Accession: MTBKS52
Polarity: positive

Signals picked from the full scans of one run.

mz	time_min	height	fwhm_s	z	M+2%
154.992	3.65	1.0e1	4	-	-
145.930	3.69	1.2e1	3	-	-
449.120	3.69	1.1e1	5	-	-
186.962	3.70	3.4e1	7	-	-
263.142	3.70	1.7e1	2	-	-
111.986	3.71	1.4e1	7	-	-
111.020	3.72	3.8e1	21	-	-
112.959	3.74	1.5e1	5	-	-
169.980	3.74	1.3e1	6	-	-
948.456	3.74	1.2e1	4	-	-
159.968	3.75	1.6e1	4	-	-
114.974	3.75	1.2e1	5	-	-
186.957	3.76	3.2e1	6	-	-
265.154	3.78	4.4e1	3	-	-
112.019	3.78	1.6e1	10	-	-
596.182	3.79	4.9e1	5	-	-
743.207	3.79	2.3e1	3	-	-
111.983	3.79	1.6e1	4	-	-
597.168	3.80	3.1e1	3	-	-
605.150	3.80	1.2e1	4	-	-
629.134	3.80	9.4e0	4	-	-
608.103	3.81	3.2e1	3	2	-
186.961	3.81	3.1e1	11	-	-
338.554	3.81	1.9e1	6	-	-
634.569	3.81	1.8e1	2	-	-
159.960	3.81	1.1e1	5	-	-
579.140	3.81	4.6e1	5	-	-
614.148	3.81	1.6e1	3	-	-
339.549	3.81	9.1e0	3	-	-
115.965	3.82	1.3e1	9	-	-
114.972	3.82	1.0e1	5	-	-
141.961	3.83	3.6e1	21	-	-
113.964	3.84	4.8e1	4	-	-
406.177	3.84	1.4e1	5	-	-
100.508	3.84	1.3e1	8	-	-
680.057	3.86	2.9e1	3	-	-
318.036	3.86	2.3e1	3	-	-
636.077	3.86	1.9e1	5	-	-
583.652	3.86	1.7e1	6	-	-
607.603	3.86	3.4e1	6	1	-
678.073	3.86	9.1e0	5	-	-
1168.304	3.87	1.4e1	2	-	-
422.165	3.88	4.4e1	3	-	-
592.113	3.88	2.5e1	2	-	-
597.142	3.88	1.9e1	3	-	-
233.089	3.90	4.9e1	3	-	-
617.082	3.90	1.0e1	4	-	-
143.962	3.90	9.1e0	11	-	-
725.085	3.91	2.8e1	4	-	-
642.125	3.91	1.5e1	4	-	-
545.041	3.92	3.8e1	3	-	-
209.156	3.92	3.1e1	4	-	-
659.138	3.92	1.7e1	3	-	-
1831.475	3.92	3.9e1	2	-	-
644.152	3.92	3.8e1	4	-	-
663.077	3.92	3.0e1	3	-	-
635.137	3.92	2.9e1	6	-	-
630.133	3.92	2.1e1	2	-	-
969.658	3.92	2.0e1	3	-	-
665.575	3.92	1.3e1	3	-	-
1306.210	3.92	1.2e1	3	-	-
614.614	3.93	4.3e1	4	-	-
754.082	3.93	1.8e1	2	-	-
697.068	3.93	1.0e1	4	-	-
635.153	3.94	2.3e1	4	-	-
333.042	3.95	2.5e1	5	-	-
215.125	3.96	1.4e1	3	-	-
640.271	3.97	2.6e1	3	-	-
422.163	3.97	4.6e1	2	-	-
143.958	3.97	9.1e0	6	-	-
156.971	3.98	1.3e1	7	-	-
291.175	3.99	3.4e1	3	-	-
114.971	4.00	1.0e1	10	-	-
111.020	4.01	3.8e1	20	-	-
171.994	4.01	1.3e1	4	-	-
145.932	4.02	1.2e1	3	-	-
207.135	4.02	1.2e1	3	-	-
112.016	4.03	1.7e1	6	-	-
411.207	4.03	1.4e1	3	-	-
660.807	4.03	2.3e1	3	-	-
110.019	4.03	1.3e1	14	-	-
141.960	4.04	3.8e1	13	-	-
154.991	4.04	9.1e0	4	-	-
957.142	4.07	2.8e1	3	-	-
664.066	4.07	1.1e1	4	-	-
958.134	4.07	1.1e1	3	-	-
732.062	4.08	2.7e1	3	-	-
293.068	4.09	3.6e1	3	-	-
612.174	4.09	3.2e1	5	-	-
465.108	4.13	1.8e1	3	-	-
115.967	4.14	1.4e1	3	-	-
330.555	4.15	3.2e1	4	-	-
592.610	4.15	2.2e1	3	-	-
691.666	4.15	1.1e1	5	-	-
592.115	4.16	4.3e1	3	-	-
665.078	4.16	3.7e1	3	1	-
642.277	4.16	1.1e1	3	-	-
659.095	4.17	2.0e1	4	-	-
618.568	4.17	1.6e1	3	-	-
112.963	4.17	1.4e1	6	-	-
